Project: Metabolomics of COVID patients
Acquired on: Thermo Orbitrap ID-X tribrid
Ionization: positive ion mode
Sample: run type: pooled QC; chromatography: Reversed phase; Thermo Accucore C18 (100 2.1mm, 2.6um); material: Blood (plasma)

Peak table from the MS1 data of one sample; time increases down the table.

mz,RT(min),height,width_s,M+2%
102.055,9.79,1.3e6,6,-
205.988,9.79,1.6e5,12,-
314.233,9.80,4.5e5,4,-
123.081,9.80,3.9e5,30,-
216.160,9.80,2.3e5,4,-
132.044,9.80,2.0e5,16,-
238.141,9.80,2.0e5,3,-
464.218,9.80,1.5e5,4,-
211.097,9.80,1.5e5,5,-
198.149,9.81,7.7e5,4,-
111.081,9.81,1.6e5,12,-
332.243,9.82,1.0e6,4,-
302.233,9.82,4.8e5,6,-
535.112,9.82,2.9e5,4,-
97.065,9.82,2.0e5,46,-
519.147,9.83,1.0e6,4,6
207.065,9.83,5.1e5,5,-
200.165,9.83,4.8e5,4,-
514.192,9.83,2.3e5,4,-
169.086,9.84,1.9e5,18,-
135.081,9.84,1.7e5,11,-
320.280,9.85,2.0e5,3,-
310.217,9.85,2.0e5,3,-
214.253,9.86,6.0e5,3,-
235.099,9.86,2.6e5,2,-
314.232,9.96,2.7e5,5,2
212.165,10.09,2.4e5,4,-
328.248,10.10,2.3e5,4,-
214.180,10.11,3.1e5,4,-
331.205,10.11,1.6e5,4,-
216.196,10.13,4.5e5,4,-
340.248,10.13,2.1e5,4,-
274.274,10.16,1.6e6,3,-
330.264,10.16,1.6e5,5,-
214.253,10.18,1.6e6,4,-
189.087,10.18,1.6e6,4,-
300.199,10.18,1.9e5,4,-
616.176,10.19,1.5e6,6,7
177.055,10.19,3.4e5,4,-
163.039,10.19,1.7e5,4,-
430.316,10.19,1.5e5,5,-
230.248,10.20,4.9e5,5,-
255.159,10.21,4.1e5,4,-
258.279,10.21,3.3e5,9,-
316.285,10.21,2.5e5,5,-
330.300,10.21,2.0e5,5,-
386.290,10.22,5.1e5,4,-
158.154,10.23,1.9e6,7,-
368.279,10.23,1.5e6,4,-
302.215,10.23,8.3e5,4,-
356.279,10.23,4.2e5,4,-
456.332,10.23,3.5e5,4,-
258.206,10.23,2.4e5,4,-
173.535,10.23,1.9e5,4,-
242.211,10.24,3.0e5,4,-
266.173,10.24,2.2e5,6,-
315.134,10.24,1.9e5,5,-
175.148,10.24,1.7e5,4,-
371.020,10.24,1.6e5,14,-
243.195,10.25,4.8e5,4,89
211.169,10.25,3.4e5,4,-
282.204,10.25,2.5e5,4,-
193.159,10.25,2.5e5,4,-
223.097,10.26,1.6e6,4,-
181.086,10.26,8.4e5,4,-
223.064,10.26,7.3e5,8,-
302.306,10.26,4.8e5,8,-
255.123,10.26,4.4e5,4,-
376.259,10.26,4.1e5,4,-
279.093,10.26,3.3e5,4,-
263.089,10.26,2.8e5,5,-
298.274,10.26,2.1e5,5,-
337.165,10.26,1.9e5,4,-
325.201,10.26,1.5e5,20,-
349.018,10.26,1.5e5,17,-
377.157,10.27,1.9e6,4,-
293.098,10.27,7.1e5,17,-
319.154,10.27,5.6e5,4,-
228.269,10.27,5.5e5,4,-
372.202,10.27,4.6e5,4,-
388.306,10.27,3.7e5,4,-
358.295,10.27,3.1e5,4,-
458.348,10.27,3.1e5,4,-
394.295,10.27,2.4e5,4,-
398.241,10.27,1.9e5,4,-
242.284,10.28,1.4e6,4,-
240.196,10.28,4.0e5,5,-
225.196,10.28,2.2e5,4,-
372.347,10.28,1.7e5,5,-
330.246,10.29,2.3e5,4,-
195.138,10.29,2.2e5,22,-
329.005,10.29,1.7e5,3,-
327.008,10.29,1.6e5,4,-
314.306,10.30,1.7e6,4,-
331.248,10.30,2.8e5,4,-
414.321,10.30,2.1e5,3,-
256.300,10.30,1.9e5,6,-
346.009,10.31,1.4e6,19,-
300.290,10.31,9.1e5,3,-
326.378,10.31,8.1e5,4,-
